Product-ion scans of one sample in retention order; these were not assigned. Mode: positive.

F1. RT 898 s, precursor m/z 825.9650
93.0158 = 4
201.9214 = 6
250.8930 = 5
253.9418 = 6
254.9716 = 5
263.9108 = 4
266.9268 = 5
281.9159 = 7
282.8652 = 5
337.8901 = 6
338.8567 = 6
339.8947 = 6
353.9451 = 5
358.8787 = 5
359.9076 = 5
360.0189 = 7
449.9094 = 6
467.9471 = 6
469.9287 = 12
471.9144 = 10
545.9531 = 5
561.9189 = 5
563.8076 = 6
581.9304 = 16
582.8958 = 5
583.9315 = 11
623.7835 = 5
674.3424 = 6
676.6360 = 6
678.1301 = 5
693.6689 = 6
693.9413 = 16
757.2480 = 5
758.9490 = 6
764.1593 = 6
825.9691 = 100

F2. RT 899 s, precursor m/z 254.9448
106.0441 = 12
128.0620 = 7
131.0490 = 16
133.9431 = 12
146.0354 = 13
157.9299 = 10
158.9128 = 8
160.9090 = 13
162.8945 = 8
168.9239 = 19
169.9328 = 25
174.9926 = 9
179.9266 = 10
186.9363 = 21
187.0401 = 9
195.9136 = 48
197.7862 = 10
201.0540 = 19
202.0314 = 7
202.9526 = 5
203.8769 = 10
203.9406 = 11
205.9388 = 10
211.9323 = 9
213.8727 = 11
213.9249 = 100
226.8896 = 6
229.0531 = 14
231.9355 = 72
232.9360 = 14
236.9391 = 19

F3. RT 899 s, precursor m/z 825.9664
180.9632 = 6
191.9564 = 6
248.8986 = 6
261.9263 = 6
263.9070 = 13
299.9174 = 7
301.9101 = 7
319.9332 = 10
337.8943 = 12
360.8817 = 9
377.9193 = 7
429.9444 = 7
431.9565 = 6
447.9277 = 10
449.9578 = 7
469.8973 = 9
471.9227 = 9
538.1208 = 7
561.9222 = 8
563.9185 = 10
581.8434 = 7
581.9431 = 17
583.9421 = 7
637.5701 = 8
676.0271 = 6
677.9731 = 6
693.9425 = 22
694.0336 = 7
695.9551 = 9
736.1078 = 6
738.6224 = 6
741.2226 = 6
764.3235 = 6
773.8734 = 11
821.9997 = 6
825.9653 = 100

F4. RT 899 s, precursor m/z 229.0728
84.9590 = 9
114.9430 = 9
114.9728 = 36
115.0519 = 9
117.9480 = 10
119.0475 = 9
120.0601 = 9
125.9652 = 18
128.9499 = 28
130.0450 = 13
136.9540 = 19
142.9315 = 9
143.0458 = 13
144.0579 = 16
144.9604 = 9
145.9272 = 16
158.0714 = 16
159.0841 = 12
163.9399 = 50
169.0639 = 13
169.9736 = 9
173.1908 = 15
175.0374 = 9
181.9530 = 96
182.9543 = 14
185.0609 = 13
185.9723 = 17
186.9570 = 100
187.0365 = 16
189.9585 = 11
204.1011 = 12
204.9671 = 36
213.0530 = 27
214.0584 = 19
221.8824 = 9
226.9530 = 9

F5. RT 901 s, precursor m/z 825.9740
123.9921 = 6
136.0356 = 6
245.8928 = 14
247.9316 = 13
254.9245 = 8
263.9039 = 26
265.9011 = 6
266.8861 = 10
320.9290 = 8
335.9190 = 7
337.9033 = 10
337.9535 = 7
357.9127 = 7
358.8826 = 11
359.8987 = 7
364.9624 = 9
409.9406 = 6
449.8788 = 6
467.9224 = 11
469.9223 = 9
487.1952 = 6
559.9108 = 8
561.9279 = 10
580.9144 = 6
581.9304 = 24
583.9145 = 6
693.9385 = 20
693.9921 = 9
695.9527 = 12
728.1538 = 6
745.8360 = 7
749.5737 = 6
754.0555 = 6
757.6146 = 12
822.0238 = 9
825.9699 = 100

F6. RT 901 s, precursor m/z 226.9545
74.9533 = 12
91.0545 = 12
97.9713 = 25
114.9726 = 38
116.9718 = 25
117.9511 = 15
117.9720 = 10
118.9423 = 32
126.9625 = 9
128.9506 = 23
130.0815 = 9
135.9446 = 11
136.9535 = 17
138.9649 = 9
140.0615 = 10
142.0832 = 11
142.9637 = 16
145.9294 = 21
146.9615 = 16
155.0537 = 10
158.9898 = 12
160.9677 = 12
161.9775 = 11
163.9436 = 39
174.9854 = 21
179.9840 = 16
181.9505 = 100
184.9689 = 52
186.9575 = 58
187.9532 = 10
202.9763 = 16
203.9427 = 24
204.9678 = 44
208.9509 = 10
213.0531 = 12
219.0675 = 12

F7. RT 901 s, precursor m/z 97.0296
83.9997 = 5
86.0094 = 11
87.0056 = 100
88.0049 = 4
90.9468 = 27
91.9486 = 3
95.0118 = 9
95.0323 = 5

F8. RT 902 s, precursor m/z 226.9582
84.9647 = 9
90.9488 = 19
97.9713 = 13
100.9435 = 12
108.9588 = 14
114.9718 = 33
117.9815 = 15
128.0651 = 19
128.9488 = 14
132.9785 = 9
133.0654 = 19
141.9579 = 14
142.9667 = 21
145.9331 = 14
146.9631 = 24
147.0440 = 12
153.9583 = 13
156.9440 = 9
156.9749 = 17
160.9795 = 16
161.9481 = 19
161.9691 = 31
163.9436 = 100
169.0639 = 14
174.9860 = 31
179.9546 = 13
181.9533 = 65
182.9542 = 11
184.9687 = 67
186.9312 = 11
186.9564 = 65
189.1508 = 10
204.9659 = 57
210.9344 = 18
213.0589 = 19
214.0640 = 14

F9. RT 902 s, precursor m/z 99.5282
74.9392 = 2
77.9993 = 5
78.0425 = 2
78.9589 = 2
79.0058 = 2
82.9976 = 2
86.0051 = 2
86.9177 = 2
87.0058 = 100
87.0661 = 2
87.1002 = 2
88.0231 = 11
90.9491 = 13
94.1169 = 2
95.0116 = 6
96.0106 = 64
97.0117 = 21
97.9702 = 4
98.0076 = 8

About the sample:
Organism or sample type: Citrus sinensis
Mass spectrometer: maXis 4G
Preparation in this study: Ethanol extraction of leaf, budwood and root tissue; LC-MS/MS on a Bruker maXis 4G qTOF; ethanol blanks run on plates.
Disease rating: 3
Material: Roots
Setting: orchard grove
Strain: Temple scion
Extract: ethanol
Genotype: rootstock Cleopatra Mandarin
Study: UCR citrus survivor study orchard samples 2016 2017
